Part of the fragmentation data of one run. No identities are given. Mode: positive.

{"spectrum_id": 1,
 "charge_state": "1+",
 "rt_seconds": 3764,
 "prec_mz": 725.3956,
 "MZ": [333.281, 339.960, 350.713, 351.338, 707.007, 708.239],
 "int": [23, 25, 7, 100, 5, 52]}

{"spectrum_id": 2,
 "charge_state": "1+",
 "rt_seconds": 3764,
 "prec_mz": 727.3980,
 "MZ": [224.280, 333.412, 334.395, 335.396, 339.953, 340.947, 342.002, 351.422, 352.385, 353.381, 708.386, 710.316],
 "int": [5, 37, 11, 19, 14, 14, 15, 100, 66, 61, 8, 99]}

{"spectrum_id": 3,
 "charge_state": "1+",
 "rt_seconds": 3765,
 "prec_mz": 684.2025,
 "MZ": [147.066, 149.045, 207.033, 221.085, 223.064, 225.043, 239.095, 266.999, 281.051, 285.010, 299.062, 341.018, 355.070, 359.029, 400.985, 418.996, 429.089, 475.004],
 "int": [9, 34, 8, 45, 7, 30, 15, 10, 17, 23, 15, 100, 59, 84, 19, 6, 26, 6]}

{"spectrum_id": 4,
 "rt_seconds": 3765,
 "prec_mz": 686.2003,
 "MZ": [149.045, 221.085, 222.085, 225.043, 239.095, 281.051, 285.010, 299.062, 341.018, 342.019, 343.016, 355.070, 356.071, 357.068, 359.029, 360.029, 361.026, 431.088],
 "int": [59, 64, 21, 53, 21, 19, 30, 19, 83, 44, 100, 48, 22, 48, 73, 41, 78, 23]}

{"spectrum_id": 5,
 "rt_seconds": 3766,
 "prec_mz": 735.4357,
 "MZ": [184.067, 322.019, 361.391, 378.774, 379.436, 716.992, 718.331],
 "int": [49, 88, 39, 7, 100, 15, 78]}

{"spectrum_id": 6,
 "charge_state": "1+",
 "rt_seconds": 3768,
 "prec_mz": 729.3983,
 "MZ": [341.176, 342.088, 343.075, 344.107, 351.405, 352.370, 353.435, 710.906, 712.235],
 "int": [5, 18, 12, 5, 34, 44, 76, 22, 100]}

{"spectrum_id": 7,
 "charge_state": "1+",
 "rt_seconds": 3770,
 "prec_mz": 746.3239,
 "MZ": [184.035, 304.059, 364.264, 378.369, 392.419, 407.438, 604.757, 605.619, 685.803, 709.785, 727.743, 728.796, 729.748],
 "int": [95, 5, 4, 4, 4, 7, 12, 100, 7, 6, 50, 43, 4]}

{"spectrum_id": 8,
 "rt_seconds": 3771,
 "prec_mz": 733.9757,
 "MZ": [184.073, 185.077],
 "int": [100, 13]}

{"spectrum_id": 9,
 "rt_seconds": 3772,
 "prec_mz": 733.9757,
 "MZ": [184.066, 592.610, 669.752, 673.635, 675.619, 677.593, 687.734, 697.699, 715.693, 716.802],
 "int": [100, 7, 4, 13, 10, 5, 8, 5, 45, 14]}

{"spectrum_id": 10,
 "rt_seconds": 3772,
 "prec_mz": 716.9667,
 "MZ": [184.188, 392.324, 575.639, 600.647, 609.314, 610.461, 628.540, 656.764, 657.711, 658.698, 659.826, 661.593, 670.721, 680.810, 681.838, 698.789, 699.739, 700.436],
 "int": [6, 6, 7, 6, 12, 9, 8, 9, 20, 11, 11, 31, 12, 10, 7, 100, 73, 9]}

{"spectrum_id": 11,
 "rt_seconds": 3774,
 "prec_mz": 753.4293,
 "MZ": [361.355, 362.314, 364.364, 365.324, 379.240, 390.431, 392.317, 393.315, 453.350, 612.636, 692.906, 695.841, 696.662, 697.637, 734.929, 735.730, 736.650, 744.028],
 "int": [13, 13, 22, 19, 11, 21, 57, 57, 13, 19, 14, 10, 31, 26, 60, 100, 20, 11]}

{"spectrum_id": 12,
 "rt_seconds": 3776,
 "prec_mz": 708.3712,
 "MZ": [184.048, 333.368, 340.164, 351.326, 607.419, 647.839, 651.748, 652.551, 663.465, 673.700, 689.730, 690.694, 691.633],
 "int": [6, 5, 5, 15, 5, 5, 5, 6, 100, 14, 16, 39, 15]}

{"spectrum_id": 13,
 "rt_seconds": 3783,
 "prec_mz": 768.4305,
 "MZ": [184.078, 392.309, 495.427, 627.562, 709.657, 710.649, 711.612, 712.594, 725.694, 733.718, 749.698, 750.743, 751.616],
 "int": [29, 10, 5, 100, 14, 5, 22, 16, 5, 5, 30, 63, 12]}

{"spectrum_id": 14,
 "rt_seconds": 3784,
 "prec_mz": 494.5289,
 "MZ": [228.233, 242.248, 256.264, 284.295, 396.421, 439.204, 494.525],
 "int": [2, 1, 1, 2, 1, 2, 100]}

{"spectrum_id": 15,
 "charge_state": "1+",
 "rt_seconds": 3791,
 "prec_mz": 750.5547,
 "MZ": [184.074, 185.077, 371.047, 372.050, 387.290],
 "int": [35, 8, 100, 33, 5]}

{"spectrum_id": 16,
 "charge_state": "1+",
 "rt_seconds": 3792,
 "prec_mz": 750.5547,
 "MZ": [184.031, 364.283, 371.045, 372.051, 390.280, 731.847, 732.768, 733.666],
 "int": [15, 9, 100, 29, 17, 8, 21, 5]}

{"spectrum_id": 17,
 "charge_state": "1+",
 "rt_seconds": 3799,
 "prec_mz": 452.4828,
 "MZ": [338.417, 340.345, 354.355, 368.428, 394.476, 434.409, 435.439],
 "int": [12, 11, 11, 39, 29, 100, 57]}

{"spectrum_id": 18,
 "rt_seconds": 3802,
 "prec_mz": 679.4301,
 "MZ": [121.900, 197.926, 239.750, 280.264, 281.265, 288.053, 294.284, 324.360, 325.365, 349.339, 411.116, 449.182, 511.245, 605.375, 623.410, 660.598, 670.688, 671.184],
 "int": [15, 16, 19, 34, 22, 19, 21, 33, 21, 15, 16, 16, 100, 23, 25, 19, 20, 20]}

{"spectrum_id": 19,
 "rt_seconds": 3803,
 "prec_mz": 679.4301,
 "MZ": [567.327, 622.810, 623.419, 660.768, 661.720, 662.629],
 "int": [34, 13, 100, 4, 12, 4]}

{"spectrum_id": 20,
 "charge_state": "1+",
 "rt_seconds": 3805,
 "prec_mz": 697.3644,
 "MZ": [309.301, 310.274, 311.299, 312.374, 323.327, 339.959, 566.625, 637.674, 639.752, 640.582, 641.534, 660.727, 661.826, 678.847, 679.820, 680.576],
 "int": [100, 70, 54, 10, 60, 18, 11, 4, 5, 4, 45, 4, 4, 38, 86, 98]}

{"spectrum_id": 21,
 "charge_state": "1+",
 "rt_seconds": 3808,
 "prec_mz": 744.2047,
 "MZ": [147.066, 149.045, 167.056, 184.074, 207.033, 221.085, 225.043, 239.095, 281.051, 285.010, 299.062, 326.966, 341.018, 344.977, 355.070, 359.029, 415.037, 429.089],
 "int": [16, 60, 10, 16, 8, 47, 26, 15, 100, 15, 77, 11, 68, 18, 50, 60, 60, 18]}

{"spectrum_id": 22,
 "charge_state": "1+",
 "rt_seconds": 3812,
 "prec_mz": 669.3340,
 "MZ": [277.317, 295.289, 311.357, 312.365, 329.317, 339.988, 363.255, 385.282, 556.542, 557.535, 611.568, 612.547, 613.557, 632.695, 633.717, 650.720, 651.717, 652.512],
 "int": [6, 29, 7, 6, 7, 9, 4, 16, 8, 7, 10, 81, 55, 6, 4, 100, 63, 32]}

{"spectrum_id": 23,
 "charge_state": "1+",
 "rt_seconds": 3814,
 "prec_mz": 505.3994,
 "MZ": [109.142, 123.113, 151.084, 253.302, 281.182, 337.321, 365.403, 379.375, 417.391, 421.508, 449.506, 486.902, 487.576, 488.548],
 "int": [10, 8, 13, 5, 5, 6, 6, 5, 4, 5, 5, 13, 100, 33]}

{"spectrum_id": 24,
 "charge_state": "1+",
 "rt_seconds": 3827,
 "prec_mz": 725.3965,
 "MZ": [333.345, 339.981, 351.333, 669.567, 706.842, 707.863, 708.537],
 "int": [22, 17, 100, 4, 11, 30, 27]}

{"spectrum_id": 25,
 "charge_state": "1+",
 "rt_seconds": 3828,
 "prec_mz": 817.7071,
 "MZ": [184.083, 185.037, 186.031, 799.713],
 "int": [100, 27, 9, 34]}

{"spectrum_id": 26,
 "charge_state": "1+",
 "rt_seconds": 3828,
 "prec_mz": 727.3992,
 "MZ": [333.370, 334.812, 340.107, 342.136, 351.361, 352.302, 353.346, 426.389, 459.388, 580.661, 667.671, 669.015, 669.834, 671.627, 691.785, 708.826, 709.787, 710.540],
 "int": [12, 7, 19, 11, 69, 27, 34, 6, 6, 9, 8, 7, 11, 16, 7, 53, 100, 53]}

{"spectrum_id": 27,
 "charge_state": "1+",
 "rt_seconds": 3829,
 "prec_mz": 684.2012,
 "MZ": [147.066, 149.045, 167.055, 207.033, 221.085, 223.064, 225.043, 239.095, 267.000, 281.051, 285.010, 299.062, 341.018, 355.070, 359.029, 400.986, 429.089, 475.004],
 "int": [6, 33, 6, 9, 50, 7, 29, 18, 9, 20, 20, 17, 100, 74, 90, 19, 46, 8]}

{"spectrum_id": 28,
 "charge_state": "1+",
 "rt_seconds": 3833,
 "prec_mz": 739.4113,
 "MZ": [337.336, 340.004, 347.370, 365.355, 370.385, 614.723, 683.517, 720.932, 722.227],
 "int": [5, 24, 32, 100, 8, 4, 4, 11, 51]}

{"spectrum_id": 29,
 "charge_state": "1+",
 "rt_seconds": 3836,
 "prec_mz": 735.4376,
 "MZ": [184.045, 322.006, 361.426, 379.404, 593.620, 594.641, 675.799, 677.740, 679.500, 716.823, 717.787, 718.674],
 "int": [31, 8, 10, 26, 11, 100, 4, 6, 4, 18, 32, 13]}

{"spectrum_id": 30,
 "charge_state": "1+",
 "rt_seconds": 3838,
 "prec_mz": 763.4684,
 "MZ": [184.052, 321.975, 389.405, 407.373, 578.574, 621.766, 622.689, 744.867, 746.280],
 "int": [23, 22, 50, 100, 5, 8, 9, 13, 45]}

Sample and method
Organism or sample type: Homo sapiens
Acquired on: LTQ Orbitrap Velos
Preparation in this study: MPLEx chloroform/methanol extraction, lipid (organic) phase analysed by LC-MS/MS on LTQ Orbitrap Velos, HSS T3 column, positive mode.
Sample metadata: time: 36 h; extract: MPLEx chloroform phase (lipids); material: primary human microvascular endothelial cells; method: lipidomics, positive mode, HSS T3 column, LTQ Orbitrap Velos; treatment: icMERS-CoV infection
Project: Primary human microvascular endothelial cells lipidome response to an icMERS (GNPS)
